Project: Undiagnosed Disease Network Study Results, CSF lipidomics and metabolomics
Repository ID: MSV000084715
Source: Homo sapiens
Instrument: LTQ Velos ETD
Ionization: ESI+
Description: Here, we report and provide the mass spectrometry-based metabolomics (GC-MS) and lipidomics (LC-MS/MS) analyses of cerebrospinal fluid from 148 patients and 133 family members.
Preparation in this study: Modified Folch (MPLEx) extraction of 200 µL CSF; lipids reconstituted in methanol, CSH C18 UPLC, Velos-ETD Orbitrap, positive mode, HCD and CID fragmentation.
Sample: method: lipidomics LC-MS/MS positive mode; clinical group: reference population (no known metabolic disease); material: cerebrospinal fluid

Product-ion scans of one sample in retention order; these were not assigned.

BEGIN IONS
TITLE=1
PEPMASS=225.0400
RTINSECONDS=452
166.958 5
180.098 2
190.997 4
209.029 100
211.008 12
END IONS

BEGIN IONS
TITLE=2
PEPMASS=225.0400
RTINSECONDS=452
180.154 2
207.038 10
209.032 100
211.066 10
211.777 3
END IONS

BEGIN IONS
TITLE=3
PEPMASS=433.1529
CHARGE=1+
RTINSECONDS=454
159.126 3
215.108 13
223.004 10
244.973 13
271.147 8
279.040 31
320.960 35
335.149 56
377.065 100
END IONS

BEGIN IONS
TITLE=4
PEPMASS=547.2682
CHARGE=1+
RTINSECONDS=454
228.175 2
284.220 3
301.114 3
319.020 6
319.925 5
344.824 2
354.194 4
403.193 2
415.151 3
431.075 3
461.561 3
462.253 2
463.137 2
464.935 3
469.507 2
470.352 2
487.097 13
488.282 3
489.172 10
491.080 100
503.515 5
511.290 7
515.400 5
528.454 8
529.318 82
530.326 54
538.133 2
538.845 4
END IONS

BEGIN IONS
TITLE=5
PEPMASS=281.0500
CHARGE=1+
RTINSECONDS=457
123.116 1
265.020 2
281.051 100
END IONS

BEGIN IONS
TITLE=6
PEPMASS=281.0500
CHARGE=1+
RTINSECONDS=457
113.050 5
115.065 3
123.136 12
130.084 3
137.092 9
143.118 6
147.188 5
150.148 6
155.202 3
157.024 5
165.215 10
169.211 7
175.191 5
184.184 3
185.138 6
189.225 7
191.174 7
193.146 3
197.061 6
206.129 21
207.179 61
210.941 3
221.139 10
223.072 7
235.225 10
239.135 5
245.205 33
246.251 7
253.221 7
257.276 3
262.215 3
263.312 100
264.201 18
END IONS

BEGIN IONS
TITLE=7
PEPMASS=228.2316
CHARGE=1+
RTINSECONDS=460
88.106 40
102.138 34
111.027 2
114.087 2
116.116 11
144.171 10
181.195 1
186.118 5
228.235 100
END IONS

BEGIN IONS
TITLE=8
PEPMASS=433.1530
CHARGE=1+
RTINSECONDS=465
99.132 3
159.044 2
162.118 3
187.193 3
205.087 3
206.057 3
215.202 9
223.075 20
245.049 8
271.246 4
275.188 9
279.198 23
289.208 7
303.161 3
307.237 5
320.948 28
322.057 3
322.976 5
335.194 34
351.329 2
359.392 3
371.167 3
373.206 9
375.110 8
377.076 100
387.307 4
389.284 88
391.255 3
397.349 5
401.363 4
405.285 3
414.483 6
415.333 38
416.241 19
424.251 15
424.947 19
END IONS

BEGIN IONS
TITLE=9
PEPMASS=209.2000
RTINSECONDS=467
109.138 5
135.164 3
139.128 19
149.059 82
151.109 2
153.162 8
163.168 3
167.149 36
173.222 4
182.202 25
190.196 4
191.038 100
192.041 7
END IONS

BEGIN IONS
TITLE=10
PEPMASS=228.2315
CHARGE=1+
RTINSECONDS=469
56.938 3
85.118 4
93.056 11
96.979 4
100.012 17
102.138 100
109.102 4
116.068 30
128.056 3
144.191 5
151.161 6
166.989 4
172.087 17
211.242 6
225.964 8
END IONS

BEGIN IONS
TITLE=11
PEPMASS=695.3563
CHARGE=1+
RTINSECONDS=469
637.355 65
638.414 2
656.687 12
657.406 7
658.557 5
659.533 14
660.379 4
686.620 100
687.423 32
688.339 3
695.355 10
END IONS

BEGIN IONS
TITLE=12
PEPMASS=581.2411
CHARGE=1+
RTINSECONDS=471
147.117 6
189.164 2
239.047 7
295.110 4
337.024 37
338.028 4
393.087 52
394.090 7
469.119 21
470.122 4
525.181 88
526.185 23
581.244 100
END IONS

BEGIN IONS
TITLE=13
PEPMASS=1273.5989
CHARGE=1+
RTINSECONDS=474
143.973 3
190.863 2
225.918 2
254.865 2
287.963 2
310.092 2
337.025 7
393.085 7
428.272 2
469.112 4
509.117 3
525.182 29
575.763 2
581.242 100
637.307 25
657.004 2
719.778 2
766.536 3
END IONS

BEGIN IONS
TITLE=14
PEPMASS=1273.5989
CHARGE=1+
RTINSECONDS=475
525.165 12
581.228 36
637.270 100
637.942 2
END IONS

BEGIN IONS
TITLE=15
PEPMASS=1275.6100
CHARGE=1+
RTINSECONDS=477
469.144 3
525.126 13
526.213 10
527.203 6
581.213 28
582.214 36
583.221 18
637.286 58
638.305 100
639.282 60
END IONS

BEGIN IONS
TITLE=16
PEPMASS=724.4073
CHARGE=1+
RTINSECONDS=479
299.149 8
307.098 11
348.166 21
378.456 15
417.314 10
464.272 6
471.285 10
482.546 15
537.194 18
559.256 17
578.088 7
581.448 22
621.540 14
637.674 75
638.299 100
639.345 7
654.727 12
668.392 5
674.375 4
677.482 8
679.472 18
690.345 13
706.669 79
707.611 44
715.857 41
END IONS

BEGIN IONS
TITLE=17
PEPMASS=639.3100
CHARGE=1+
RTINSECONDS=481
337.023 3
338.027 3
339.028 2
393.086 5
394.089 8
395.091 7
471.121 3
525.178 3
526.184 15
527.186 30
582.245 25
583.248 100
639.311 16
END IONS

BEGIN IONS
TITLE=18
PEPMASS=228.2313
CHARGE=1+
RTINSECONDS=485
57.083 21
86.084 5
109.127 3
116.149 24
151.157 4
175.120 10
183.100 24
209.114 6
210.231 29
211.182 100
END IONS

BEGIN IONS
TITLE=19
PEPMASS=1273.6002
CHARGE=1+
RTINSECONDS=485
132.132 5
162.842 5
173.844 5
183.812 6
257.319 5
269.968 4
272.213 4
283.156 6
337.024 7
375.447 5
393.084 9
426.971 5
525.174 31
581.243 100
637.303 27
750.492 5
825.952 5
END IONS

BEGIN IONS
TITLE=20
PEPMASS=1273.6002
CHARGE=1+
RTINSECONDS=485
525.121 10
581.195 38
637.286 100
END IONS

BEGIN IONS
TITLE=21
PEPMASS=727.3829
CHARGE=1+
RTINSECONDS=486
181.025 3
208.951 2
313.121 7
369.182 36
433.376 2
441.291 2
456.176 2
520.026 2
525.158 6
526.168 3
557.206 17
581.229 3
613.268 77
614.274 5
631.059 2
636.494 2
669.330 100
670.332 9
713.129 2
727.383 3
END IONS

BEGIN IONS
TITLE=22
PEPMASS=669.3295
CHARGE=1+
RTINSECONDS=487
181.026 18
189.031 3
227.047 3
245.094 7
283.109 12
313.120 30
339.172 3
353.188 3
369.183 100
370.186 8
383.198 4
501.144 4
557.207 54
558.209 6
613.269 94
614.273 12
669.332 44
END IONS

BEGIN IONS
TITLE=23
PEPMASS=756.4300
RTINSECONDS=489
98.904 3
122.923 3
133.086 6
322.398 3
369.185 13
557.210 7
560.065 3
582.243 4
613.268 47
669.331 100
670.340 4
727.531 4
756.434 17
END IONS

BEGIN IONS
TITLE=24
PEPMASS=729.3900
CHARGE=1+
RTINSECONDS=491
110.841 6
166.200 6
191.054 6
369.181 28
370.185 25
383.681 5
430.116 8
502.606 6
550.382 7
557.210 13
558.215 15
587.885 6
613.267 23
614.271 76
615.273 32
639.108 6
669.326 10
670.334 100
671.336 60
END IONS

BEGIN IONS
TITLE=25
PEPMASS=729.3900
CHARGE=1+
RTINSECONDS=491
669.410 17
670.386 100
671.388 23
END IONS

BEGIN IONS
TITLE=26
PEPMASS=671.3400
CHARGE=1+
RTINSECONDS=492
181.026 26
182.029 6
183.030 2
189.031 4
227.047 3
228.050 2
245.093 9
246.097 5
283.109 11
284.112 10
285.115 3
313.120 28
314.123 25
315.126 9
339.173 2
340.175 3
354.191 3
369.182 69
370.185 100
371.188 40
384.201 3
502.147 4
503.149 2
557.207 14
558.209 59
559.211 42
613.267 11
614.272 98
615.275 91
671.338 52
END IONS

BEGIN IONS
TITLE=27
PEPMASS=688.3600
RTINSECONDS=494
93.885 35
100.852 28
127.967 35
154.881 37
184.073 100
216.187 33
225.059 39
267.858 38
274.978 38
541.924 37
559.021 40
609.898 40
613.260 40
624.996 32
END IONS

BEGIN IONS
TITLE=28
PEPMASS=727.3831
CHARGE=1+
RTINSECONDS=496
127.983 5
151.959 4
238.865 6
313.120 6
355.060 5
369.183 39
480.807 4
491.184 5
557.204 17
613.269 83
669.330 100
727.386 5
END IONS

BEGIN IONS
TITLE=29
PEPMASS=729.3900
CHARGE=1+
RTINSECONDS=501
610.443 2
669.381 13
670.343 100
671.346 63
END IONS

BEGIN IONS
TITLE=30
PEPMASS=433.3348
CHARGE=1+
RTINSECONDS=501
133.084 3
134.090 4
136.106 4
162.110 19
163.095 4
163.117 65
164.101 4
190.105 4
191.112 9
192.096 5
204.099 5
205.105 100
206.111 94
223.138 63
372.309 6
373.315 23
414.320 2
415.329 3
END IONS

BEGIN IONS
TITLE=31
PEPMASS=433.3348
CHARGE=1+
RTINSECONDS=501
163.165 2
205.160 15
206.136 12
223.164 100
372.343 6
373.335 15
400.371 21
401.300 58
414.350 9
415.394 16
END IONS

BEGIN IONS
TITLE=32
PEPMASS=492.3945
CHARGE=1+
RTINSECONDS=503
135.131 8
194.185 5
200.090 5
235.152 6
260.104 7
289.026 9
324.362 7
335.211 7
354.243 6
358.210 8
373.695 10
375.040 7
378.767 6
380.146 5
393.202 15
406.993 12
408.398 8
414.314 6
422.210 6
428.811 8
431.298 18
433.192 91
434.326 100
436.425 12
439.431 6
447.284 46
448.306 7
450.415 7
457.340 8
461.108 7
462.027 13
464.812 7
473.418 32
474.432 59
475.451 19
483.461 12
END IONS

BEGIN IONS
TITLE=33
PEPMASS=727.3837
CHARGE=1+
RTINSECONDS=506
239.032 26
253.115 3
336.928 3
339.336 2
369.182 17
371.125 22
427.187 100
508.205 3
530.572 3
557.207 9
611.328 3
613.268 35
615.212 15
654.936 4
669.330 46
671.273 23
END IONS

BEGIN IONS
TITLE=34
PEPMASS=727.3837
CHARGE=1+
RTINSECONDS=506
427.208 18
611.325 3
642.072 6
655.501 2
667.285 7
668.452 3
669.367 100
670.257 2
671.305 41
689.514 2
691.400 2
709.630 4
710.606 3
END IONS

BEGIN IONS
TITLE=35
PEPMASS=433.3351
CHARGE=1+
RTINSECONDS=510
133.077 6
166.077 4
205.098 13
206.089 13
223.064 100
372.328 5
373.282 14
386.849 3
400.283 19
401.275 59
414.296 10
415.400 31
END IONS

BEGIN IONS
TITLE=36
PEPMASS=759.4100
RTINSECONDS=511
241.062 7
245.093 11
301.156 3
371.198 5
401.208 100
402.212 4
701.357 34
702.362 3
END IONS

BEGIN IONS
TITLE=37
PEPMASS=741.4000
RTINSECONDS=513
369.182 12
571.224 3
599.253 4
627.285 37
655.305 3
683.346 100
684.350 3
END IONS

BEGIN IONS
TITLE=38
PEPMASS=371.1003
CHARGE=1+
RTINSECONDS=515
149.045 7
266.999 94
268.978 5
281.051 13
285.009 100
299.061 6
339.038 5
355.070 100
END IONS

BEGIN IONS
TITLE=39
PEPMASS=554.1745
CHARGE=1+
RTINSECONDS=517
371.086 100
371.989 3
494.470 3
519.147 18
534.837 2
536.221 10
537.215 21
END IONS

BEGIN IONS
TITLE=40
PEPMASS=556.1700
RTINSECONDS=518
209.185 3
301.366 5
309.229 3
313.158 2
346.239 5
348.979 2
371.046 36
372.023 41
373.122 100
373.904 5
447.096 6
448.331 6
468.421 3
471.483 6
481.092 4
493.004 4
496.091 4
514.023 2
520.367 4
521.207 24
538.029 15
538.663 7
539.325 45
540.456 2
550.250 2
END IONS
